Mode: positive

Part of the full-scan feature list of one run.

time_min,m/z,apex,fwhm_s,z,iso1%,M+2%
17.47,510.498,3.7e1,15,-,-,-
17.47,549.515,3.6e1,6,-,-,-
17.47,699.222,2.5e1,7,-,-,-
17.47,489.341,2.5e1,4,-,-,-
17.47,541.553,2.3e1,7,-,-,-
17.48,702.672,4.7e1,6,-,-,-
17.48,617.561,4.7e1,10,-,-,-
17.48,545.466,3.9e1,5,-,-,-
17.48,335.272,2.3e1,3,-,-,-
17.48,533.375,2.3e1,4,-,-,-
17.48,544.474,2.2e1,4,-,-,-
17.49,636.629,7.6e1,7,-,-,-
17.49,726.457,7.4e1,3,-,-,-
17.49,821.576,7.2e1,4,-,-,-
17.49,607.583,6.3e1,11,-,-,-
17.49,532.481,3.1e1,3,-,-,-
17.50,1573.035,8.9e1,3,-,-,-
17.50,754.405,8.3e1,3,-,-,-
17.50,833.456,8.0e1,3,-,-,-
17.50,866.503,7.8e1,3,-,-,-
17.50,767.499,6.3e1,3,-,-,-
17.50,695.492,3.9e1,5,-,-,-
17.50,862.594,3.7e1,2,-,-,-
17.50,512.507,3.5e1,6,-,-,-
17.50,546.492,3.1e1,4,-,-,-
17.50,385.298,3.0e1,7,-,-,-
17.50,506.459,2.9e1,5,-,-,-
17.50,408.361,2.7e1,4,-,-,-
17.50,638.624,6.5e1,5,-,-,-
17.50,568.561,6.2e1,5,-,-,-
17.50,565.539,5.1e1,8,-,-,-
17.50,623.617,4.5e1,4,-,-,-
17.50,808.578,3.8e1,3,-,-,-
17.50,673.616,3.1e1,6,-,-,-
17.51,616.568,5.7e1,7,-,-,-
17.51,560.502,4.6e1,10,-,-,-
17.51,649.618,4.5e1,9,-,-,-
17.51,569.586,3.2e1,5,-,-,-
17.51,487.361,3.0e1,5,-,-,-
17.52,552.536,8.1e1,10,-,-,-
17.52,674.644,5.4e1,20,-,-,-
17.52,562.531,5.1e1,9,-,-,-
17.52,647.615,4.8e1,3,-,-,-
17.52,555.450,2.0e1,5,-,-,-
17.53,632.604,7.6e1,9,-,-,-
17.53,582.579,7.1e1,4,-,-,-
17.53,660.624,7.0e1,14,-,-,-
17.53,588.539,6.5e1,11,-,-,-
17.53,538.528,6.1e1,21,-,-,-
17.53,182.191,5.5e1,7,-,-,-
17.53,635.613,5.0e1,6,-,-,-
17.53,587.516,3.6e1,3,-,-,-
17.53,570.482,3.1e1,7,-,-,-
17.53,273.169,2.5e1,5,-,-,-
17.53,556.576,2.4e1,4,-,-,-
17.53,482.461,2.2e1,7,-,-,-
17.53,719.698,1.7e1,6,-,-,-
17.54,591.541,6.0e1,4,-,-,-
17.54,661.472,5.2e1,4,-,-,-
17.54,702.660,4.1e1,4,-,-,-
17.54,599.521,3.5e1,12,-,-,-
17.54,445.307,2.9e1,6,-,-,-
17.54,494.456,2.3e1,10,-,-,-
17.55,604.560,7.8e1,4,-,-,-
17.55,596.595,7.5e1,13,-,-,-
17.55,561.494,4.1e1,5,-,-,-
17.55,551.525,3.9e1,6,-,-,-
17.55,662.464,2.9e1,3,-,-,-
17.55,545.462,2.6e1,5,-,-,-
17.55,505.441,2.2e1,7,-,-,-
17.55,576.529,6.4e1,4,-,-,-
17.55,652.652,5.4e1,5,-,-,-
17.55,621.598,4.9e1,7,-,-,-
17.55,655.581,4.6e1,5,-,-,-
17.55,649.631,4.5e1,9,-,-,-
17.55,668.625,4.0e1,5,-,-,-
17.55,718.696,3.3e1,5,-,-,-
17.55,671.589,3.1e1,3,-,-,-
17.55,722.701,2.8e1,4,-,-,-
17.55,102.092,1.7e1,6,-,-,-
17.56,550.522,6.4e1,16,-,-,-
17.56,576.539,6.3e1,7,-,-,-
17.56,573.496,3.6e1,5,-,-,-
17.56,217.107,3.0e1,5,-,-,-
17.56,508.468,3.0e1,6,-,-,-
17.56,112.085,2.5e1,5,-,-,-
17.56,542.546,2.4e1,3,-,-,-
17.57,528.535,2.2e1,4,-,-,-
17.57,719.529,1.6e1,5,-,-,-
17.58,201.234,6.1e1,4,-,-,-
17.58,128.143,6.0e1,2,-,-,-
17.58,172.191,5.0e1,3,-,-,-
17.58,341.266,2.4e1,6,-,-,-
17.58,380.336,2.1e1,18,-,-,-
17.59,524.511,5.4e1,5,-,-,-
17.59,102.128,5.1e1,12,-,-,-
17.59,603.554,4.9e1,8,-,-,-
17.59,496.485,2.9e1,10,-,-,-
17.59,489.335,2.9e1,5,-,-,-
17.59,339.347,2.7e1,3,-,-,-
17.59,484.483,1.6e1,3,-,-,-
17.60,401.287,5.4e1,12,-,-,-
17.60,698.638,3.8e1,5,-,-,-
17.60,512.517,3.2e1,3,1,53,-
17.61,582.584,6.1e1,6,-,-,-
17.61,624.634,6.0e1,3,-,-,-
17.61,145.986,4.4e1,7,-,-,-
17.61,651.652,3.5e1,5,-,-,-
17.61,765.534,3.2e1,6,-,-,-
17.61,141.141,3.1e1,4,-,-,-
17.61,574.520,4.7e1,5,-,-,-
17.61,631.580,4.6e1,12,-,-,-
17.61,663.461,3.6e1,4,-,-,-
17.61,629.560,3.6e1,6,-,-,-
17.61,570.585,2.5e1,4,-,-,-
17.62,579.549,4.5e1,4,-,-,-
17.62,623.615,4.3e1,5,-,-,-
17.62,959.568,2.8e1,5,-,-,-
17.62,469.922,2.4e1,5,-,-,-
17.62,721.726,1.9e1,5,-,-,-
17.62,415.310,1.8e1,3,-,-,-
17.63,226.952,7.0e1,8,-,-,-
17.63,552.531,6.8e1,6,-,-,-
17.63,265.960,5.7e1,8,-,-,-
17.63,658.617,5.2e1,14,-,-,-
17.63,708.508,4.5e1,3,-,-,-
17.63,129.988,3.3e1,12,-,-,-
17.63,385.288,3.1e1,3,-,-,-
17.63,745.594,2.8e1,5,-,-,-
17.63,519.464,2.7e1,6,-,-,-
17.63,625.651,2.7e1,5,-,-,-
17.63,135.003,1.7e1,11,-,-,-
17.63,775.576,1.5e1,8,-,-,-
17.64,678.662,6.3e1,4,-,-,-
17.64,666.650,6.2e1,5,-,-,-
17.64,540.540,5.5e1,7,-,-,-
17.64,704.666,5.1e1,5,-,-,-
17.64,560.511,4.3e1,5,-,-,-
17.64,751.514,3.6e1,4,-,-,-
17.64,705.696,3.1e1,6,-,-,-
17.64,557.464,2.7e1,3,-,-,-
17.64,733.544,2.4e1,5,-,-,-
17.64,516.445,1.6e1,6,-,-,-
17.65,580.572,8.3e1,18,-,-,-
17.65,646.614,7.6e1,28,-,-,-
17.65,664.656,6.6e1,11,-,-,-
17.65,781.182,6.0e1,3,-,-,-
17.65,750.527,5.7e1,7,-,-,-
17.65,534.495,4.2e1,11,-,-,-
17.65,480.430,2.3e1,4,-,-,-
17.65,558.480,2.1e1,3,-,-,-
17.66,567.554,4.9e1,11,-,-,-
17.66,615.539,4.8e1,8,-,-,-
17.66,611.632,3.8e1,7,-,-,-
17.66,710.645,3.2e1,12,-,-,-
17.66,669.605,3.0e1,4,-,-,-
17.66,538.517,5.5e1,4,-,-,-
17.66,698.622,4.6e1,5,-,-,-
17.66,587.510,4.5e1,5,-,-,-
17.66,158.964,4.2e1,9,-,-,-
17.66,469.099,3.7e1,3,-,-,-
17.67,637.623,5.1e1,7,-,-,-
17.67,642.576,4.8e1,3,-,-,-
17.67,549.505,3.8e1,9,-,-,-
17.67,537.507,3.6e1,7,-,-,-
17.67,497.466,1.9e1,7,-,-,-
17.68,487.364,2.5e1,5,-,-,-
17.68,731.596,2.5e1,3,-,-,-
17.68,736.729,2.1e1,5,-,-,-
17.68,304.972,2.0e1,4,-,-,-
17.68,720.553,1.6e1,5,-,-,-
17.69,618.589,7.4e1,4,-,-,-
17.69,619.575,6.5e1,12,-,-,-
17.69,603.538,6.0e1,3,-,-,-
17.69,635.612,5.4e1,12,-,-,-
17.69,609.607,5.4e1,9,-,-,-
17.69,600.531,4.9e1,6,-,-,-
17.69,547.480,4.5e1,6,-,-,-
17.69,649.619,4.4e1,4,-,-,-
17.69,716.657,4.2e1,2,-,-,-
17.69,654.598,4.1e1,3,-,-,-
17.69,709.516,3.5e1,6,-,-,-
17.69,273.170,2.5e1,5,-,-,-
17.69,492.444,2.3e1,6,-,-,-
17.70,338.346,8.3e1,5,-,-,-
17.70,609.592,6.3e1,5,-,-,-
17.70,614.544,5.6e1,8,-,-,-
17.70,670.610,5.3e1,9,-,-,-
17.70,643.568,4.0e1,6,-,-,-
17.70,265.966,3.9e1,7,-,-,-
17.70,525.501,3.5e1,9,-,-,-
17.70,371.277,1.9e1,5,-,-,-
17.71,560.501,4.5e1,3,-,-,-
17.71,623.604,4.4e1,5,-,-,-
17.71,553.540,4.3e1,10,-,-,-
17.71,641.571,3.4e1,5,-,-,-
17.71,687.627,3.2e1,5,-,-,-
17.71,528.418,2.6e1,6,-,-,-
17.72,606.576,8.7e1,12,-,-,-
17.72,590.547,6.9e1,6,-,-,-
17.72,621.602,6.3e1,5,-,-,-
17.72,591.546,5.9e1,8,-,-,-
17.72,660.632,5.8e1,3,-,-,-
17.72,510.484,4.9e1,7,-,-,-
17.72,629.562,4.7e1,4,-,-,-
17.72,522.495,4.3e1,7,-,-,-
17.72,694.485,4.1e1,7,-,-,-
17.72,546.487,4.1e1,6,-,-,-
17.72,685.426,3.2e1,6,-,-,-
17.72,742.706,2.5e1,3,-,-,-
17.72,479.417,1.8e1,5,-,-,-
17.72,960.587,1.7e1,3,-,-,-
17.72,676.654,5.8e1,8,-,-,-
17.72,628.568,4.9e1,9,-,-,-
17.72,659.606,3.9e1,4,-,-,-
17.72,719.535,3.8e1,6,-,-,-
17.72,959.570,2.9e1,3,-,-,-
17.72,217.105,2.8e1,10,-,-,-
17.72,339.340,2.2e1,8,-,-,-
17.73,616.568,7.7e1,12,-,-,-
17.73,568.563,6.1e1,6,-,-,-
17.73,638.641,5.9e1,5,-,-,-
17.73,690.660,5.3e1,5,-,-,-
17.73,628.558,5.0e1,6,-,-,-
17.73,573.491,4.9e1,4,-,-,-
17.73,556.578,3.1e1,4,-,-,-
17.73,717.542,2.4e1,3,-,-,-
17.73,530.457,2.0e1,5,-,-,-
17.74,604.570,8.7e1,14,-,-,-
17.74,610.613,7.5e1,16,-,-,-
17.74,552.540,7.2e1,12,-,-,-
17.74,582.583,6.7e1,4,-,-,-
17.74,565.530,5.7e1,8,-,-,-
17.74,549.495,4.5e1,5,-,-,-
17.74,561.501,4.4e1,5,-,-,-
17.74,643.577,4.3e1,4,-,-,-
17.74,546.497,3.4e1,11,-,-,-
17.74,519.455,3.1e1,7,-,-,-
17.74,597.604,2.7e1,5,-,-,-
17.75,618.577,8.1e1,11,-,-,-
17.75,632.602,7.5e1,4,-,-,-
17.75,576.534,6.8e1,7,-,-,-
17.75,581.556,5.4e1,8,-,-,-
17.75,763.510,3.2e1,3,-,-,-
17.75,558.484,3.0e1,3,-,-,-
17.75,545.468,3.0e1,4,-,-,-
17.75,555.548,2.9e1,7,-,-,-
17.75,675.646,2.9e1,5,-,-,-
17.75,745.573,2.2e1,5,-,-,-
17.75,145.988,2.1e1,3,-,-,-
17.75,129.992,1.9e1,4,-,-,-
17.75,527.535,1.5e1,3,-,-,-
17.76,660.623,6.5e1,3,-,-,-
17.76,538.524,6.4e1,21,-,-,-
17.76,602.551,6.0e1,5,-,-,-
17.76,633.601,5.3e1,16,-,-,-
17.76,548.505,5.1e1,18,-,-,-
17.76,574.521,4.7e1,4,-,-,-
17.76,313.233,2.6e1,9,-,-,-
17.77,566.556,8.7e1,26,-,-,-
17.77,636.630,8.3e1,3,-,-,-
17.77,590.554,7.8e1,6,-,-,-
17.77,656.607,5.0e1,6,-,-,-
17.77,575.517,5.0e1,3,-,-,-
17.77,642.593,4.9e1,4,-,-,-
17.77,595.579,4.8e1,3,-,-,-
17.77,678.672,4.8e1,6,-,-,-
17.77,657.591,3.5e1,3,-,-,-
17.77,473.232,2.3e1,2,-,-,-
17.77,514.531,1.6e1,4,-,-,-
17.77,540.541,6.9e1,3,-,-,-
17.77,564.543,6.7e1,5,-,-,-
17.77,551.516,6.1e1,13,-,-,-
17.77,568.573,6.0e1,3,1,56,-
17.77,698.642,3.4e1,8,-,-,-
17.77,682.613,2.7e1,5,-,-,-
17.77,415.289,2.6e1,4,-,-,-
17.77,363.306,1.7e1,5,-,-,-
17.78,603.545,6.9e1,6,-,-,-
17.78,577.534,6.7e1,15,-,-,-
17.78,581.568,4.7e1,2,-,-,-
17.79,593.565,6.8e1,11,-,-,-
17.79,617.559,5.6e1,5,-,-,-
17.79,528.541,3.2e1,7,-,-,-
17.81,613.632,1.9e1,5,-,-,-
17.82,102.506,7.8e1,2,-,-,-
17.82,117.960,7.2e1,2,-,-,-
17.82,137.965,5.8e1,3,-,-,-
17.82,539.193,4.4e1,4,-,-,-
17.82,156.990,4.4e1,3,-,-,-
17.83,403.802,2.5e1,3,-,-,-
17.83,467.265,6.7e1,3,-,-,-
17.83,272.885,5.9e1,3,-,-,-
17.83,239.889,5.8e1,6,-,-,-
17.83,224.992,3.2e1,3,-,-,-
17.83,124.958,3.1e1,3,-,-,-
17.84,158.003,5.5e1,4,-,-,-
17.84,358.811,4.6e1,3,-,-,-
17.84,126.965,3.3e1,7,-,-,-
17.84,276.884,2.5e1,5,-,-,-
17.87,354.833,3.6e1,5,-,-,-
17.87,342.809,2.8e1,5,-,-,-
17.87,525.703,2.2e1,3,-,-,-
17.87,195.994,1.7e1,4,-,-,-
17.88,254.911,6.8e1,5,-,-,-
17.88,341.805,5.7e1,3,-,-,-
17.88,217.858,2.5e1,12,-,-,-
17.88,353.830,5.9e1,3,-,-,-
17.88,174.956,4.8e1,5,-,-,-
17.88,217.862,3.6e1,4,-,-,-
17.88,397.753,2.1e1,4,-,-,-
17.90,131.933,7.0e1,5,-,-,-
17.90,370.835,4.9e1,2,-,-,-
17.90,371.826,1.5e1,5,-,-,-
17.91,294.860,3.0e1,4,-,-,-
17.92,156.968,4.9e1,12,-,-,-
17.92,295.857,1.7e1,4,-,-,-
17.92,187.952,1.5e1,6,-,-,-
17.93,146.982,1.9e1,6,-,-,-
17.94,171.992,7.4e1,14,-,-,-
17.94,169.978,7.0e1,14,-,-,-
17.94,160.970,2.0e1,4,-,-,-
17.94,494.804,3.5e1,7,-,-,-
17.94,109.021,1.7e1,12,-,-,-
17.95,300.897,2.8e1,3,-,-,-
17.96,137.991,2.4e1,5,-,-,-
17.97,112.959,6.7e1,12,-,-,-
17.97,145.931,4.1e1,9,-,-,-
17.97,140.957,3.3e1,6,-,-,-
17.97,262.858,2.9e1,13,-,-,-
17.97,127.964,2.3e1,11,-,-,-
17.98,454.777,1.5e1,6,-,-,-
17.99,185.914,1.7e1,5,-,-,-
17.99,136.458,1.5e1,12,-,-,-
17.99,126.961,2.6e1,6,-,-,-
17.99,172.958,2.0e1,3,-,-,-
18.00,147.968,7.5e1,6,-,-,-
18.00,453.777,6.5e1,6,-,-,-
18.00,275.885,5.5e1,5,-,-,-
18.00,110.521,3.6e1,12,-,-,-
18.00,140.991,1.9e1,5,-,-,-
18.02,512.819,3.0e1,8,-,-,-
18.03,102.014,2.1e1,3,-,-,-
18.03,409.797,1.9e1,4,-,-,-
18.04,124.962,1.6e1,4,-,-,-
18.05,304.888,3.4e1,5,-,-,-
18.05,131.972,3.0e1,13,-,-,-
18.05,361.796,1.6e1,3,-,-,-
18.05,129.961,1.5e1,6,-,-,-
18.06,408.784,7.4e1,11,-,-,-
18.06,159.967,7.1e1,24,-,-,-
18.07,147.971,4.6e1,5,-,-,-
18.07,247.870,2.5e1,12,-,-,-
18.08,480.720,2.9e1,5,-,-,-
18.09,453.773,4.5e1,6,-,-,-
18.10,114.967,7.5e1,27,-,-,-
18.10,117.964,1.6e1,3,-,-,-
18.11,363.795,7.6e1,3,-,-,-
18.11,509.714,2.1e1,6,-,-,-
18.12,112.018,1.8e1,7,-,-,-
18.13,259.886,5.5e1,8,-,-,-
18.13,318.792,4.3e1,6,-,-,-
18.13,276.894,2.8e1,15,-,-,-
18.13,100.510,1.7e1,8,-,-,-
18.15,142.962,7.1e1,21,-,-,-
18.15,408.789,6.6e1,5,-,-,-
18.16,303.888,2.6e1,4,-,-,-
18.17,145.929,3.2e1,3,-,-,-
18.17,361.790,1.6e1,9,-,-,-
18.18,139.968,6.7e1,6,-,-,-
18.19,256.894,2.1e1,3,-,-,-
18.20,263.864,4.4e1,18,-,-,-
18.21,363.788,6.9e1,11,-,-,-
18.21,453.770,2.5e1,5,-,-,-
18.21,480.712,2.4e1,3,-,-,-
18.21,264.880,1.6e1,5,-,-,-
18.22,117.939,2.3e1,5,-,-,-
18.22,131.972,2.2e1,6,-,-,-
18.23,139.963,6.7e1,5,-,-,-
18.23,126.967,2.0e1,4,-,-,-
18.23,235.870,1.6e1,5,-,-,-
18.25,259.888,3.5e1,5,-,-,-
18.26,147.969,1.6e1,4,-,-,-
18.27,287.887,7.7e1,3,-,-,-
18.27,363.789,5.7e1,5,-,-,-
18.27,100.508,2.0e1,7,-,-,-
18.29,256.888,2.0e1,6,-,-,-
18.30,142.962,6.5e1,10,-,-,-
18.30,111.970,4.8e1,4,-,-,-
18.30,304.895,2.0e1,6,-,-,-
18.32,117.932,2.6e1,5,-,-,-
18.33,112.955,2.2e1,7,-,-,-
18.34,139.965,5.2e1,10,-,-,-
18.34,291.860,2.1e1,7,-,-,-
18.35,156.964,1.7e1,4,-,-,-
18.37,182.979,6.6e1,6,-,-,-
18.38,107.956,1.7e1,3,-,-,-
18.39,186.956,5.3e1,10,-,-,-
18.39,363.790,2.4e1,6,-,-,-
18.40,111.968,3.0e1,11,-,-,-
